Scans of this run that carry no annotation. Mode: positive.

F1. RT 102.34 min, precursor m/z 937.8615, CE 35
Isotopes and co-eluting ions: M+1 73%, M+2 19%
strong, above 15% of base peak: 418.235, 432.267, 431.207, 627.656, 417.340, 626.573, 921.786, 419.314, 589.359, 433.298, 686.595, 889.653, 625.620, 645.203

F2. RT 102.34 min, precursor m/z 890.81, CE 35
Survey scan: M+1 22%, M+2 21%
strong, above 15% of base peak: 374.403, 627.554, 375.217, 626.531, 373.369, 372.282, 392.043, 625.852, 390.782, 644.407, 872.772
weak, below 15%: 731.560, 637.454, 646.396

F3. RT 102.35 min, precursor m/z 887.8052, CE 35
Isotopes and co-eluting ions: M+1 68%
strong, above 15% of base peak: 373.227, 626.569, 374.313, 659.999, 636.894
weak, below 15%: 680.945, 371.749, 627.413, 609.470, 415.439, 625.478, 638.838, 655.776, 325.031

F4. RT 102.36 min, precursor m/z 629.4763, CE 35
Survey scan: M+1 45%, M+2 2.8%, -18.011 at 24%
strong, above 15% of base peak: 611.479
weak, below 15%: 555.546, 383.474, 593.583, 515.544, 537.511, 519.521

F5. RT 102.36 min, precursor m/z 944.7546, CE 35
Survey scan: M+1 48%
strong, above 15% of base peak: 926.769, 651.644, 663.715, 648.488, 882.638, 665.480, 760.780, 667.504, 928.988, 830.394, 468.743, 416.223, 477.495, 367.094

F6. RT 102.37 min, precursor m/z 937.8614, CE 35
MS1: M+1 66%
strong, above 15% of base peak: 417.123, 418.217, 431.131, 432.203, 921.544, 626.596, 686.669, 433.089, 685.597, 450.373, 625.608, 419.210, 687.821, 434.328

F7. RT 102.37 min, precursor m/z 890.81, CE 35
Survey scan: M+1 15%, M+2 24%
strong, above 15% of base peak: 373.234, 375.342, 448.333, 610.819, 374.408, 627.511, 569.930, 644.165, 626.084, 521.172, 445.856, 411.135, 391.748, 680.131

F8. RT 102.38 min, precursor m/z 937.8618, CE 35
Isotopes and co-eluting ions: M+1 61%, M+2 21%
strong, above 15% of base peak: 418.434, 431.094, 417.212, 419.203, 687.529, 432.115, 921.660, 626.608, 590.859, 625.760, 645.111, 865.879
weak, below 15%: 458.283, 433.339

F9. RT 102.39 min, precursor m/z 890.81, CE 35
strong, above 15% of base peak: 374.131, 375.361, 373.035, 626.998, 391.201, 627.858, 376.248, 668.081, 682.863, 609.554
weak, below 15%: 513.716, 720.765, 618.333, 830.512

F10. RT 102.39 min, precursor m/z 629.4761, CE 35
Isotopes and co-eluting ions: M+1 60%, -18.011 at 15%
strong, above 15% of base peak: 611.654, 611.014
weak, below 15%: 555.427, 515.425, 537.554, 593.544, 519.540, 383.331, 501.457

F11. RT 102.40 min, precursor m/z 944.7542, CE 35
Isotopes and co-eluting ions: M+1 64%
strong, above 15% of base peak: 926.906, 864.127, 648.359, 827.295, 416.955, 634.856, 821.311, 799.539, 647.305, 590.770, 564.482, 627.205, 474.544, 553.366

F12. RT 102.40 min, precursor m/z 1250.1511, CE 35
strong, above 15% of base peak: 1233.884, 995.714, 981.673, 743.475
weak, below 15%: 937.813, 1013.265, 729.398

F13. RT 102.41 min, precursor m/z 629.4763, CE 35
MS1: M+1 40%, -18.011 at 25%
strong, above 15% of base peak: 611.501
weak, below 15%: 515.482, 593.579, 335.368, 555.654, 383.360

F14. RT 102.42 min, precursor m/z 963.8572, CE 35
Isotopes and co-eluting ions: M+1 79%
strong, above 15% of base peak: 625.429, 642.841
weak, below 15%: 889.800

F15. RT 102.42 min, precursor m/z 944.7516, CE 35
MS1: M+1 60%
strong, above 15% of base peak: 885.823, 429.381, 673.674, 692.593, 565.361, 589.363, 845.770, 604.452, 691.529, 625.758, 590.728, 555.538, 884.963, 916.215

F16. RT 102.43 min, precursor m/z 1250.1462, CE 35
strong, above 15% of base peak: 743.551, 995.648, 1233.881, 939.058, 1017.629, 804.451, 981.717, 1231.485, 938.104, 559.908, 654.987, 910.947, 371.892
weak, below 15%: 1067.067

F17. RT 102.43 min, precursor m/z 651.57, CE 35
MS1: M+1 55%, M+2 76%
strong, above 15% of base peak: 577.576, 369.327, 595.348, 351.260
weak, below 15%: 633.596, 594.670, 632.906, 615.514, 323.214, 509.356

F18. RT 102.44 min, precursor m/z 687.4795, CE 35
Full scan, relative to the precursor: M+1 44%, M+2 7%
strong, above 15% of base peak: 335.341, 547.454, 391.292, 669.512, 587.524, 559.555, 573.422, 548.526, 375.384, 561.665
weak, below 15%: 409.452, 577.502, 353.297, 557.611

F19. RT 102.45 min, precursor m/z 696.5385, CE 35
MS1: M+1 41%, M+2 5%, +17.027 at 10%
strong, above 15% of base peak: 629.580, 611.477, 529.445, 489.456
weak, below 15%: 628.370, 678.438, 647.534, 593.615, 643.355, 511.460, 515.525, 471.363, 677.568, 646.567

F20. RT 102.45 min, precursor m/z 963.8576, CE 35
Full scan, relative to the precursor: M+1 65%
strong, above 15% of base peak: 625.631, 642.995
weak, below 15%: 889.933, 665.774, 373.248, 624.996

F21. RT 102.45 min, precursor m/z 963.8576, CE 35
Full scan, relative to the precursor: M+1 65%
strong, above 15% of base peak: 625.487, 626.575, 642.786
weak, below 15%: 643.844, 890.993, 889.956, 373.281, 666.903

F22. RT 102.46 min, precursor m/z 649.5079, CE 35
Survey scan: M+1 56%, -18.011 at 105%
strong, above 15% of base peak: 577.659, 369.376, 595.259
weak, below 15%: 633.244, 351.301, 368.672, 311.216

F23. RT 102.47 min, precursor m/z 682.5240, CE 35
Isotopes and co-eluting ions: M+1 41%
strong, above 15% of base peak: 585.519, 597.597, 664.634, 646.651, 595.282, 663.844, 430.387, 389.321, 629.350, 625.638, 373.372, 604.996, 489.514, 611.873

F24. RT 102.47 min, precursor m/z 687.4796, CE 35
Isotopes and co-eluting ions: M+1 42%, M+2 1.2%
strong, above 15% of base peak: 391.262, 547.474, 573.449, 587.632, 561.416, 669.395, 375.327, 559.626, 577.483, 392.396, 353.366, 670.532, 334.794
weak, below 15%: 575.439

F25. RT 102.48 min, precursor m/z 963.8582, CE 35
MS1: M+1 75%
strong, above 15% of base peak: 625.572, 643.117
weak, below 15%: 889.968, 373.294

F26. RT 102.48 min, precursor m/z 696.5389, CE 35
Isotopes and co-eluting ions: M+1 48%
strong, above 15% of base peak: 629.502, 611.524, 529.575, 489.440
weak, below 15%: 647.373, 678.389, 628.564, 471.487, 515.517, 491.449, 547.118, 517.446, 593.464, 511.414

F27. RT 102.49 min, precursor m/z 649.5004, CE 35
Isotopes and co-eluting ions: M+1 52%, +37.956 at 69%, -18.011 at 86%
strong, above 15% of base peak: 577.677, 369.297, 595.258
weak, below 15%: 633.448, 351.229, 615.639, 311.283

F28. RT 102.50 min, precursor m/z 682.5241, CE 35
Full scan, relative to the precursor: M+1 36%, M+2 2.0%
strong, above 15% of base peak: 629.626, 529.581, 389.235, 664.397, 646.567, 663.595, 597.561, 625.621, 383.350, 632.604, 333.378, 665.057, 611.399, 585.676

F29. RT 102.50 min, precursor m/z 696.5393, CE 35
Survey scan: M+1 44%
strong, above 15% of base peak: 611.519, 629.656, 529.536, 489.471, 628.985
weak, below 15%: 647.515, 511.453, 593.696, 678.287, 515.380, 471.390, 547.519, 226.956, 507.252

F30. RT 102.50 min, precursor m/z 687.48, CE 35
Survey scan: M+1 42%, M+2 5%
strong, above 15% of base peak: 391.372, 335.334, 547.450, 573.538, 587.559, 669.518, 561.402, 577.568, 353.334, 375.360, 559.382, 548.487
weak, below 15%: 668.532, 588.623

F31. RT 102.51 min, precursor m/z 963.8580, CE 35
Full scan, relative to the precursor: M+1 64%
strong, above 15% of base peak: 625.551, 626.597, 642.997
weak, below 15%: 889.969, 644.002, 373.228, 890.986

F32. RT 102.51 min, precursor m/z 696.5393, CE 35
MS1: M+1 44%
strong, above 15% of base peak: 612.560, 630.538, 629.509, 530.519, 611.576, 529.525, 489.436, 490.443, 472.293
weak, below 15%: 679.454, 516.471, 678.753, 471.395, 593.829

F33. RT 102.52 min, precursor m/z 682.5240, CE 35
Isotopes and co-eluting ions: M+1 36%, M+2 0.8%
strong, above 15% of base peak: 663.668, 597.596, 629.461, 389.325, 333.311, 664.594, 633.402, 373.388, 646.805, 604.841, 625.676, 369.174, 615.483, 569.338

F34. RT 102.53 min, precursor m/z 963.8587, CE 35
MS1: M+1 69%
strong, above 15% of base peak: 625.528, 626.553, 642.932
weak, below 15%: 890.944, 643.874, 890.044, 373.268, 665.975, 667.014, 644.638

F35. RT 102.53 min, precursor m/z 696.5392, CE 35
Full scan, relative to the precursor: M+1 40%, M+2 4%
strong, above 15% of base peak: 629.506, 529.468, 611.532, 489.408
weak, below 15%: 630.488, 612.629, 678.420, 511.413, 547.465, 647.313, 530.407, 471.505, 515.537, 335.341

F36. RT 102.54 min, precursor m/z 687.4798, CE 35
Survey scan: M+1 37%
strong, above 15% of base peak: 335.238, 391.266, 547.468, 573.383, 587.504, 669.561, 670.585, 353.262, 392.416, 588.647, 577.599, 574.541, 548.604, 561.500

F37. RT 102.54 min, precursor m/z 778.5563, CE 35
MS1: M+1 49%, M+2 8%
strong, above 15% of base peak: 760.346
weak, below 15%: 529.516, 742.423, 611.461

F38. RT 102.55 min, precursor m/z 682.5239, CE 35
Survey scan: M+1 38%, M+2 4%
strong, above 15% of base peak: 597.617, 665.672, 373.276, 333.210, 585.450, 317.279, 389.268, 664.958, 430.452, 629.584, 634.509, 666.673, 586.432, 385.432

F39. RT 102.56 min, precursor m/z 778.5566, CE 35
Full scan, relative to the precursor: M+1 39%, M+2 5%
strong, above 15% of base peak: 760.500, 759.808, 743.019
weak, below 15%: 746.425, 719.560, 735.703, 721.778, 685.652, 635.836, 451.329, 690.706, 496.288, 626.797, 649.769

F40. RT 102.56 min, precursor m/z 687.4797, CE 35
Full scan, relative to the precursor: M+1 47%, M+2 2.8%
strong, above 15% of base peak: 335.288, 391.297, 547.482, 587.488, 573.417, 588.568, 669.547, 336.362, 353.366, 574.522, 392.466, 561.464, 548.418
weak, below 15%: 375.286

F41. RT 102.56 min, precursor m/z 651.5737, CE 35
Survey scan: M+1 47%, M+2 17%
strong, above 15% of base peak: 577.536, 578.673, 369.256, 595.365, 596.337, 351.178
weak, below 15%: 370.187, 634.659, 326.242, 311.240, 295.224, 283.171, 617.818, 594.448

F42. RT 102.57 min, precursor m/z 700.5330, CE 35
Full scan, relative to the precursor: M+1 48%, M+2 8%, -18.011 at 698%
strong, above 15% of base peak: 683.607, 349.389, 681.619, 682.546, 665.557, 295.312, 664.381, 647.686, 657.616, 499.594, 614.547, 492.676, 532.508, 268.232

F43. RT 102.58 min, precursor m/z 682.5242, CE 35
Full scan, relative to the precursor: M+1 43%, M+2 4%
strong, above 15% of base peak: 333.264, 597.431, 389.343, 665.701, 585.415, 664.876, 571.757, 586.590, 545.616, 629.556, 647.448, 391.263, 613.642, 569.480

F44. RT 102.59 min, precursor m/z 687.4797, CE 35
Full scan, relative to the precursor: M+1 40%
strong, above 15% of base peak: 335.238, 391.323, 573.469, 587.536, 547.488, 669.608, 548.530, 588.608, 375.323, 336.294, 574.480, 577.475, 392.243, 409.392

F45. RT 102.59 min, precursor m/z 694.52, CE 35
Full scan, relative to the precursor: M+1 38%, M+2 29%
strong, above 15% of base peak: 627.451, 645.452, 663.457, 609.485
weak, below 15%: 545.468, 505.283, 676.455, 351.362, 644.753, 353.268, 658.334, 333.265, 501.371, 557.565

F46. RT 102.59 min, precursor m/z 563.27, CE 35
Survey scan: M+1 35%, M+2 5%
strong, above 15% of base peak: 504.398, 545.364, 505.336, 503.427, 490.406, 546.401
weak, below 15%: 491.370, 548.382, 431.389, 485.390, 489.415

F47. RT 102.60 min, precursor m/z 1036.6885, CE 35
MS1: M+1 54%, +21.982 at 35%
strong, above 15% of base peak: 685.480, 1018.495, 905.560, 596.415, 923.522
weak, below 15%: 877.589, 578.340, 441.290, 667.497, 695.369, 808.537, 554.498, 810.477, 792.352

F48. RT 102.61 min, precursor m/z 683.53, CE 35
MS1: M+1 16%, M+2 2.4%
strong, above 15% of base peak: 665.318, 389.370, 373.268, 571.562, 597.648, 572.818, 647.205, 595.422, 331.300, 583.503, 620.868, 349.418, 666.586, 630.601

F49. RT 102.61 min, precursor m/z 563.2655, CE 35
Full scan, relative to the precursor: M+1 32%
strong, above 15% of base peak: 504.365, 545.346, 505.416, 503.405, 490.328, 546.463, 491.449
weak, below 15%: 445.261, 548.294, 485.518, 431.294, 489.257

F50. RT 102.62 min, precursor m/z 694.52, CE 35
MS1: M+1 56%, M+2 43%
strong, above 15% of base peak: 627.661, 645.464, 663.323, 609.470, 626.989, 676.581
weak, below 15%: 545.407, 351.360, 505.445, 335.408, 527.492, 353.292, 277.031, 275.124

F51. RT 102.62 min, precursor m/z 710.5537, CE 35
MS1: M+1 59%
strong, above 15% of base peak: 529.438, 611.663, 629.566, 643.386, 489.445, 628.919, 661.512, 611.026, 692.453, 515.546, 691.589
weak, below 15%: 543.335, 593.567, 471.537

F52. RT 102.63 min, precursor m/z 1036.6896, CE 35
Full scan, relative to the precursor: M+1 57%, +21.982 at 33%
strong, above 15% of base peak: 685.500, 1018.595, 923.617, 905.367
weak, below 15%: 596.342, 877.370, 808.547, 695.285, 792.389, 667.551, 554.371, 395.174, 677.187, 483.003

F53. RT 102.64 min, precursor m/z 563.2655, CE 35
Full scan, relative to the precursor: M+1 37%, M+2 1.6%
strong, above 15% of base peak: 504.389, 545.399, 505.444, 503.397, 490.349, 546.468
weak, below 15%: 491.360, 548.247, 489.416, 485.407, 473.406

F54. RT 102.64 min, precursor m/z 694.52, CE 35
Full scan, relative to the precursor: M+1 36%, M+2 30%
strong, above 15% of base peak: 627.525, 645.544, 663.347, 609.576, 545.465
weak, below 15%: 529.664, 637.506, 677.229, 353.239, 351.116, 277.141, 675.762, 473.309, 676.428

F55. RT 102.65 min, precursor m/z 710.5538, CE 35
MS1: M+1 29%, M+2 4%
strong, above 15% of base peak: 529.441, 611.575, 629.525, 643.405, 661.511, 489.404, 691.627
weak, below 15%: 692.577, 628.431, 515.573, 660.655, 593.581, 625.569, 527.472

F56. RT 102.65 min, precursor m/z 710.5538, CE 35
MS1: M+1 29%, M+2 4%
strong, above 15% of base peak: 630.514, 645.492, 612.559, 693.574, 530.466, 694.642, 627.545, 351.392, 295.209, 644.397, 531.439, 631.548, 277.282, 489.423

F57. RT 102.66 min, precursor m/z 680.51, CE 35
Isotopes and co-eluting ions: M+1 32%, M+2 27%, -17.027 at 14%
strong, above 15% of base peak: 627.389, 662.220, 649.257, 645.501, 644.140, 349.384, 335.181, 275.195, 634.652, 471.830, 511.000, 544.927, 613.564, 453.701

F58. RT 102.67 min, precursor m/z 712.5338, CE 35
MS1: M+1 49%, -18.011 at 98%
strong, above 15% of base peak: 645.614, 612.608, 530.495, 630.573, 351.415, 627.616, 295.322, 694.523, 277.292, 693.513, 644.569, 662.623, 663.526, 631.565

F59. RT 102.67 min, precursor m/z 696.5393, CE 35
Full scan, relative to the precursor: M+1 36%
strong, above 15% of base peak: 530.490, 630.557, 612.610, 631.521, 529.421, 490.558, 531.555, 611.967
weak, below 15%: 645.396, 679.419, 613.543, 277.255, 489.365, 515.388

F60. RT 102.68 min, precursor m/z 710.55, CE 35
strong, above 15% of base peak: 529.534, 629.592, 611.474, 643.397, 489.387, 692.544
weak, below 15%: 661.366, 511.454, 628.391, 517.667, 543.572, 691.516, 693.505, 625.492

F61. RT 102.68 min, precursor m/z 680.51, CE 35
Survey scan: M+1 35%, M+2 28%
strong, above 15% of base peak: 662.081, 645.569, 627.525, 662.768, 663.368, 613.596, 335.389, 631.515, 507.323, 367.359, 353.195, 649.124, 545.462, 333.382

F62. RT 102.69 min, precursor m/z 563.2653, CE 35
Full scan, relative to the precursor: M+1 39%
strong, above 15% of base peak: 504.413, 505.384, 545.387, 546.419, 503.379, 490.409, 491.350
weak, below 15%: 506.456, 548.473, 485.416, 492.471, 547.482, 489.739, 549.446

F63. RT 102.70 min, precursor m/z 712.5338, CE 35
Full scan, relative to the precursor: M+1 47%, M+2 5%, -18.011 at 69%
strong, above 15% of base peak: 645.598, 530.448, 630.496, 612.649, 693.561, 627.459, 351.297, 295.274, 277.289, 694.663, 663.410, 490.474, 369.405, 529.404

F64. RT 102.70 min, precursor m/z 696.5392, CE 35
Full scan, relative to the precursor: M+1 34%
strong, above 15% of base peak: 530.497, 630.558, 612.584, 490.457, 529.606, 631.463, 351.385, 277.176, 679.421
weak, below 15%: 613.576, 611.870, 629.878, 645.476, 271.214

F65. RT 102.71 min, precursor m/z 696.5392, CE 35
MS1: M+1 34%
strong, above 15% of base peak: 630.458, 530.471, 612.558, 631.456, 529.382, 645.667, 490.325, 535.378, 613.523, 531.501, 369.210, 548.482, 295.247
weak, below 15%: 472.487

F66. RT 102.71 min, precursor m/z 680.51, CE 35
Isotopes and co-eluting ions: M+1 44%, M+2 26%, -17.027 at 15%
strong, above 15% of base peak: 649.422, 662.067, 627.485, 613.574, 529.588, 545.557, 631.380, 349.259, 609.562, 487.591, 662.924, 424.799, 599.667, 622.569

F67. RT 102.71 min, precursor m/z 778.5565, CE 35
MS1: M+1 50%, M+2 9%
strong, above 15% of base peak: 761.540, 760.532, 743.585
weak, below 15%: 679.383, 730.434

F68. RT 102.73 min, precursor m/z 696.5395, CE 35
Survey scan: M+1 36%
strong, above 15% of base peak: 630.559, 530.461, 612.466, 490.490, 645.463, 351.385, 631.463, 529.474, 295.258, 535.361, 489.464, 613.594, 512.309
weak, below 15%: 629.897

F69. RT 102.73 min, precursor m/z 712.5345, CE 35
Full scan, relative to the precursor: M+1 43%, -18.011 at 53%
strong, above 15% of base peak: 295.315, 277.306, 351.316, 645.681, 627.590, 369.359, 631.470, 515.454, 646.603, 695.395, 423.480, 694.653, 533.442, 535.487

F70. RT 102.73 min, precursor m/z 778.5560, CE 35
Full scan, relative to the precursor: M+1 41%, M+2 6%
strong, above 15% of base peak: 761.358, 760.390
weak, below 15%: 743.603, 705.514, 721.809, 254.973, 729.348, 711.592, 336.200, 409.668, 479.664, 762.342, 653.448, 293.360

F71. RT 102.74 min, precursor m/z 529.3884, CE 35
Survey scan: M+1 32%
strong, above 15% of base peak: 511.535, 437.505, 419.513, 455.464, 473.404, 493.495
weak, below 15%: 475.480, 353.350, 417.360, 367.428, 431.380, 393.438, 339.281, 483.532

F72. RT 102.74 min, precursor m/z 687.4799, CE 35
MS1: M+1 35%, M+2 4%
strong, above 15% of base peak: 336.324, 393.440, 548.443, 335.249, 588.668, 391.257, 392.425, 574.482, 559.595, 547.310, 589.645, 670.636, 671.564, 573.654

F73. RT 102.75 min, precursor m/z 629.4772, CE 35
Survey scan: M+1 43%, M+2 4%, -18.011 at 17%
strong, above 15% of base peak: 611.464
weak, below 15%: 515.540, 529.448, 555.625, 519.539, 513.528, 593.599, 537.645

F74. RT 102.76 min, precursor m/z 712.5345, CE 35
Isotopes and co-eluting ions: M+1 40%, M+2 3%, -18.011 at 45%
strong, above 15% of base peak: 277.279, 351.354, 295.210, 645.555, 627.500, 646.415, 694.532, 535.445, 259.282, 631.381, 369.243, 545.557, 533.528, 628.536

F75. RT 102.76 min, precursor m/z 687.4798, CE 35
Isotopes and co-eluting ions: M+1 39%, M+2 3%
strong, above 15% of base peak: 588.447, 337.327, 335.320, 548.460, 393.344, 391.314, 392.372, 670.662, 336.233, 671.589, 559.349, 574.535, 353.398, 587.367

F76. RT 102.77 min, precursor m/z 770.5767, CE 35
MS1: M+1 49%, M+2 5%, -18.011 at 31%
strong, above 15% of base peak: 351.188, 369.300, 721.686, 277.348, 603.862, 752.448
weak, below 15%: 336.342, 334.704, 383.926, 527.449, 671.719, 689.250, 253.288, 367.203

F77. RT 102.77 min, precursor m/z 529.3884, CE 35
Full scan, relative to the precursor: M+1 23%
strong, above 15% of base peak: 511.529, 437.376, 419.440, 455.519, 473.402, 475.408
weak, below 15%: 493.444, 363.254, 431.352, 445.496, 213.221, 480.313, 403.329

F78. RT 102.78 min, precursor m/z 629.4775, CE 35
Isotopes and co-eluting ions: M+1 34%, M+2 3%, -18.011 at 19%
strong, above 15% of base peak: 611.428
weak, below 15%: 383.412, 529.598, 515.500, 555.480, 593.555, 537.565, 513.250

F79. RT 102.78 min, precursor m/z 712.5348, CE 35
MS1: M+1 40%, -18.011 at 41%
strong, above 15% of base peak: 277.277, 295.237, 645.543, 351.318, 369.307, 646.652, 628.630, 535.586, 259.138, 613.727, 627.327, 241.288, 278.282, 296.260

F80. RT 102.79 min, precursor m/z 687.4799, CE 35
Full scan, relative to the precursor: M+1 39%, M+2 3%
strong, above 15% of base peak: 393.405, 335.262, 548.643, 559.493, 588.621, 392.388, 391.389, 671.490, 562.833, 670.518, 589.425, 375.377, 587.966, 574.601

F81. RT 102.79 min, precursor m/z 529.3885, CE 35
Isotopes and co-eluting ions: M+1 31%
strong, above 15% of base peak: 511.444, 437.390, 455.436, 419.478, 493.477, 473.453
weak, below 15%: 475.447, 405.426, 457.410, 311.373, 357.369, 363.237, 199.238, 182.819

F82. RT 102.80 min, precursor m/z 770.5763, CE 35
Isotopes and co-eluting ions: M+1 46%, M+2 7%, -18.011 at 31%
strong, above 15% of base peak: 335.368, 351.353, 369.277, 721.440, 703.792, 251.116, 353.246, 621.652, 603.288, 459.535
weak, below 15%: 702.979, 559.530, 269.067, 739.505

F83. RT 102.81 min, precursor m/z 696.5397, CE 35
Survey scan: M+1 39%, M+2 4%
strong, above 15% of base peak: 530.479, 630.569, 612.468, 631.525, 529.488, 613.636, 490.438, 351.361, 645.498, 531.412, 535.370, 277.269, 548.060, 369.308

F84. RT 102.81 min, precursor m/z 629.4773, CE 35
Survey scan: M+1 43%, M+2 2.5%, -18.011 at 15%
strong, above 15% of base peak: 611.516
weak, below 15%: 383.406, 555.638, 529.473, 610.835, 593.565, 515.431, 537.436, 519.490

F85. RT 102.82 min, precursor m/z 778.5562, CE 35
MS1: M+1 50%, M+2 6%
strong, above 15% of base peak: 761.468, 760.275
weak, below 15%: 393.122, 743.703, 676.434, 409.447

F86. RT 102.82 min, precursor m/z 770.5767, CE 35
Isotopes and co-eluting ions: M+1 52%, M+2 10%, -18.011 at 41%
strong, above 15% of base peak: 351.253, 335.261, 703.673, 621.453, 521.470, 295.179, 517.383, 629.540, 269.287, 721.844, 353.368, 253.259
weak, below 15%: 739.320, 371.297

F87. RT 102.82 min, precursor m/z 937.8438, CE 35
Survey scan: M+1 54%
strong, above 15% of base peak: 625.460
weak, below 15%: 863.911, 643.168, 429.377, 373.276, 642.456

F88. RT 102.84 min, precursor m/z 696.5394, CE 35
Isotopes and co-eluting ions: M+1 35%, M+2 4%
strong, above 15% of base peak: 529.456, 629.604, 611.490, 489.424
weak, below 15%: 628.646, 547.312, 511.573, 471.365, 517.597, 678.577, 646.635, 515.458, 677.551

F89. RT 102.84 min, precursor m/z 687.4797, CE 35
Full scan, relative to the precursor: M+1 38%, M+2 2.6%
strong, above 15% of base peak: 391.358, 587.443, 335.329, 547.455, 573.415, 669.639, 409.374, 561.576
weak, below 15%: 668.465, 375.336, 353.433, 319.327, 574.535, 603.438

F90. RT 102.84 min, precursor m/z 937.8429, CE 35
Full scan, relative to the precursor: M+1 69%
strong, above 15% of base peak: 625.498
weak, below 15%: 643.183, 642.473, 863.919, 429.382, 373.264, 446.870

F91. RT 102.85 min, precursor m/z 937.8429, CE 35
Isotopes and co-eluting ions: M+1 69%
strong, above 15% of base peak: 625.513, 626.533
weak, below 15%: 643.114, 644.071, 863.869, 864.796, 373.217, 642.439, 666.138, 429.334

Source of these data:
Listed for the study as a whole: food metagenome, blank sample
MS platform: LTQ-FT (Thermo Fisher Scientific)
Sample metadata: food: Pork hum; organism: food metagenome
Study: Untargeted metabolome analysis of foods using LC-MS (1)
